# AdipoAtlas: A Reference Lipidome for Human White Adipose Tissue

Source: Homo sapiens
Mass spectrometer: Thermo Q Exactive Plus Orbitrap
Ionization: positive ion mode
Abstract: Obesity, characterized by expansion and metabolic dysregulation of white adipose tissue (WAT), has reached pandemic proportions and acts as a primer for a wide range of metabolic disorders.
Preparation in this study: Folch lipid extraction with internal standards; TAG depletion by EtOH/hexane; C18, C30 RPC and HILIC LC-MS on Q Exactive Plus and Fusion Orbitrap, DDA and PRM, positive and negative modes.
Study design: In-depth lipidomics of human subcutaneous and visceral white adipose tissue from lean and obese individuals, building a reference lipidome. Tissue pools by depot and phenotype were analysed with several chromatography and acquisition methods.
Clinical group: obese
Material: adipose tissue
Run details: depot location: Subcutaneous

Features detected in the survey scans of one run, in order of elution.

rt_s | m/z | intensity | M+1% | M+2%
58 | 483.635 | 4.5e6 | 78 | -
58 | 155.054 | 4.5e6 | - | -
58 | 273.117 | 3.8e6 | - | -
58 | 608.847 | 2.9e6 | 51 | -
58 | 352.898 | 2.8e6 | - | -
58 | 420.885 | 2.6e6 | - | -
58 | 236.072 | 2.6e6 | - | -
58 | 487.299 | 2.4e6 | 38 | -
58 | 542.808 | 2.3e6 | 49 | -
58 | 368.720 | 2.3e6 | 41 | -
58 | 716.435 | 2.3e6 | 75 | -
58 | 437.254 | 2.1e6 | - | -
58 | 630.861 | 2.0e6 | 67 | -
58 | 564.821 | 1.9e6 | 61 | -
58 | 470.611 | 1.8e6 | 60 | -
58 | 350.196 | 1.7e6 | - | -
58 | 652.874 | 1.6e6 | 76 | -
58 | 488.873 | 1.6e6 | - | -
58 | 634.876 | 1.3e6 | - | -
58 | 674.887 | 1.3e6 | 74 | -
58 | 481.262 | 1.2e6 | - | -
58 | 423.737 | 1.2e6 | - | -
58 | 679.398 | 1.1e6 | - | -
58 | 487.791 | 1.1e6 | 63 | -
58 | 313.210 | 1.1e6 | - | -
58 | 502.970 | 1.1e6 | 52 | -
58 | 421.751 | 1.1e6 | - | -
58 | 367.208 | 1.0e6 | - | -
58 | 702.863 | 1.0e6 | - | -
58 | 525.289 | 1.0e6 | - | -
58 | 422.882 | 9.9e5 | - | -
58 | 432.743 | 9.9e5 | - | -
58 | 442.228 | 9.7e5 | - | -
58 | 284.910 | 9.7e5 | - | -
58 | 441.261 | 9.2e5 | 67 | -
58 | 354.895 | 9.0e5 | - | -
58 | 461.745 | 8.0e5 | - | -
58 | 624.848 | 7.9e5 | - | -
58 | 362.210 | 7.8e5 | - | -
58 | 402.226 | 6.9e5 | - | -
58 | 505.772 | 6.7e5 | - | -
58 | 386.740 | 6.7e5 | - | -
58 | 355.713 | 6.5e5 | - | -
58 | 485.781 | 6.5e5 | - | -
58 | 107.967 | 6.2e5 | - | -
58 | 513.989 | 6.1e5 | - | -
58 | 573.833 | 6.0e5 | - | -
58 | 620.349 | 5.7e5 | - | -
59 | 474.291 | 5.5e6 | 43 | -
59 | 357.236 | 5.2e6 | 38 | -
59 | 114.067 | 5.2e6 | - | -
59 | 498.901 | 4.9e6 | - | -
59 | 379.249 | 4.7e6 | - | -
59 | 452.278 | 4.5e6 | 13 | -
59 | 137.046 | 4.1e6 | - | -
59 | 335.223 | 4.1e6 | 33 | -
59 | 496.806 | 3.7e6 | - | -
59 | 454.284 | 3.5e6 | 70 | -
59 | 401.262 | 3.4e6 | - | -
59 | 361.169 | 3.3e6 | - | -
59 | 527.661 | 3.2e6 | 74 | -
59 | 246.206 | 3.1e6 | - | -
59 | 481.281 | 3.0e6 | 39 | -
59 | 566.889 | 2.9e6 | - | -
59 | 185.065 | 2.8e6 | - | -
59 | 459.268 | 2.6e6 | 37 | -
59 | 136.048 | 2.5e6 | - | -
59 | 363.163 | 2.2e6 | - | -
59 | 586.834 | 2.2e6 | 60 | -
59 | 520.795 | 2.1e6 | 41 | -
59 | 513.655 | 1.9e6 | - | -
59 | 477.231 | 1.8e6 | - | -
59 | 324.694 | 1.8e6 | - | -
59 | 485.287 | 1.7e6 | 66 | -
59 | 498.782 | 1.7e6 | 60 | -
59 | 437.236 | 1.6e6 | - | -
59 | 379.711 | 1.6e6 | 44 | -
59 | 433.205 | 1.6e6 | - | -
59 | 476.769 | 1.5e6 | - | -
59 | 503.796 | 1.5e6 | - | -
59 | 415.241 | 1.5e6 | 45 | -
59 | 657.385 | 1.4e6 | 44 | -
59 | 389.178 | 1.4e6 | - | -
59 | 557.012 | 1.4e6 | 98 | -
59 | 140.105 | 1.4e6 | - | -
59 | 357.698 | 1.4e6 | - | -
59 | 622.365 | 1.3e6 | - | -
59 | 335.685 | 1.2e6 | - | -
59 | 696.438 | 1.2e6 | - | -
59 | 530.281 | 1.2e6 | - | -
59 | 399.739 | 1.2e6 | - | -
59 | 609.309 | 1.1e6 | - | -
59 | 514.638 | 1.1e6 | 68 | -
59 | 780.459 | 1.1e6 | 43 | -
59 | 574.307 | 1.1e6 | - | -
59 | 450.262 | 1.1e6 | - | -
59 | 618.333 | 1.0e6 | - | -
59 | 154.098 | 9.7e5 | - | -
59 | 527.785 | 9.7e5 | - | -
59 | 531.325 | 9.6e5 | - | -
59 | 454.756 | 9.6e5 | 86 | -
59 | 393.228 | 9.3e5 | - | -
59 | 132.102 | 9.1e5 | - | -
59 | 139.050 | 9.0e5 | - | -
59 | 445.750 | 8.7e5 | - | -
59 | 696.900 | 8.5e5 | - | -
59 | 106.087 | 8.4e5 | - | -
59 | 473.619 | 8.3e5 | - | -
59 | 243.942 | 8.3e5 | - | -
59 | 483.758 | 8.2e5 | - | -
59 | 327.211 | 7.6e5 | - | -
59 | 529.807 | 7.4e5 | - | -
59 | 532.297 | 7.3e5 | - | -
59 | 439.732 | 7.1e5 | - | -
59 | 494.289 | 7.0e5 | - | -
59 | 770.851 | 6.6e5 | - | -
59 | 507.794 | 6.5e5 | - | -
59 | 466.276 | 6.4e5 | - | -
59 | 710.417 | 6.2e5 | - | -
59 | 458.944 | 6.2e5 | - | -
59 | 504.265 | 6.0e5 | - | -
59 | 740.464 | 5.9e5 | - | -
59 | 593.824 | 5.9e5 | - | -
59 | 576.323 | 5.6e5 | - | -
59 | 184.108 | 5.5e5 | - | -
59 | 637.850 | 5.5e5 | - | -
59 | 305.157 | 6.0e6 | 14 | -
59 | 694.422 | 4.3e6 | 36 | -
59 | 692.406 | 3.9e6 | 39 | -
59 | 317.143 | 3.8e6 | 13 | 100
59 | 384.223 | 3.4e6 | 17 | -
59 | 349.183 | 3.0e6 | - | -
59 | 569.333 | 2.9e6 | - | -
59 | 525.307 | 2.7e6 | - | -
59 | 736.432 | 2.3e6 | - | -
59 | 408.252 | 2.1e6 | 52 | -
59 | 547.822 | 1.9e6 | 34 | -
59 | 393.209 | 1.8e6 | - | -
59 | 542.671 | 1.8e6 | - | -
59 | 565.283 | 1.6e6 | - | -
59 | 578.339 | 1.5e6 | - | -
59 | 521.257 | 1.4e6 | - | -
59 | 405.196 | 1.3e6 | - | -
59 | 406.236 | 1.2e6 | - | -
59 | 407.189 | 1.2e6 | - | -
59 | 653.336 | 1.1e6 | - | -
59 | 635.874 | 1.1e6 | - | -
59 | 367.196 | 9.7e5 | - | -
59 | 653.415 | 9.5e5 | - | -
59 | 364.225 | 9.4e5 | - | -
59 | 359.713 | 9.3e5 | - | -
59 | 477.960 | 9.2e5 | 101 | -
59 | 371.228 | 9.1e5 | - | -
59 | 370.736 | 8.9e5 | - | -
59 | 229.091 | 8.7e5 | - | -
59 | 569.315 | 8.6e5 | - | -
59 | 666.391 | 8.5e5 | - | -
59 | 451.215 | 8.5e5 | - | -
59 | 531.817 | 7.8e5 | - | -
59 | 760.461 | 7.2e5 | - | -
59 | 449.222 | 7.1e5 | - | -
59 | 662.359 | 6.9e5 | - | -
59 | 673.913 | 6.7e5 | - | -
59 | 571.811 | 6.5e5 | - | -
59 | 253.066 | 6.3e5 | - | -
59 | 203.089 | 6.2e5 | - | -
59 | 138.091 | 6.0e5 | - | -
60 | 443.273 | 5.5e6 | 48 | -
60 | 446.260 | 3.4e6 | 23 | -
60 | 465.286 | 3.4e6 | 60 | -
60 | 243.183 | 3.2e6 | - | -
60 | 333.207 | 2.8e6 | 35 | -
60 | 297.155 | 2.5e6 | - | -
60 | 386.239 | 2.0e6 | - | -
60 | 204.123 | 1.9e6 | - | -
60 | 534.313 | 1.9e6 | 30 | -
60 | 348.723 | 1.9e6 | 37 | -
60 | 401.724 | 1.6e6 | - | -
60 | 345.152 | 1.5e6 | - | -
60 | 301.126 | 1.4e6 | - | -
60 | 235.238 | 1.3e6 | - | -
60 | 509.312 | 1.2e6 | 61 | -
60 | 486.255 | 1.2e6 | - | -
60 | 323.181 | 1.1e6 | - | -
60 | 242.926 | 1.0e6 | - | -
60 | 226.129 | 9.4e5 | - | -
60 | 304.696 | 9.1e5 | - | -
60 | 411.234 | 8.5e5 | - | -
60 | 144.102 | 8.2e5 | - | -
60 | 437.756 | 8.2e5 | - | -
60 | 599.391 | 8.1e5 | - | -
60 | 341.181 | 8.0e5 | - | -
60 | 221.170 | 7.8e5 | - | -
60 | 595.846 | 7.0e5 | - | -
60 | 444.244 | 6.3e5 | - | -
60 | 189.052 | 6.3e5 | - | -
60 | 360.238 | 6.3e5 | - | -
60 | 279.155 | 6.1e5 | - | -
60 | 411.223 | 5.9e5 | - | -
60 | 576.344 | 5.7e5 | - | -
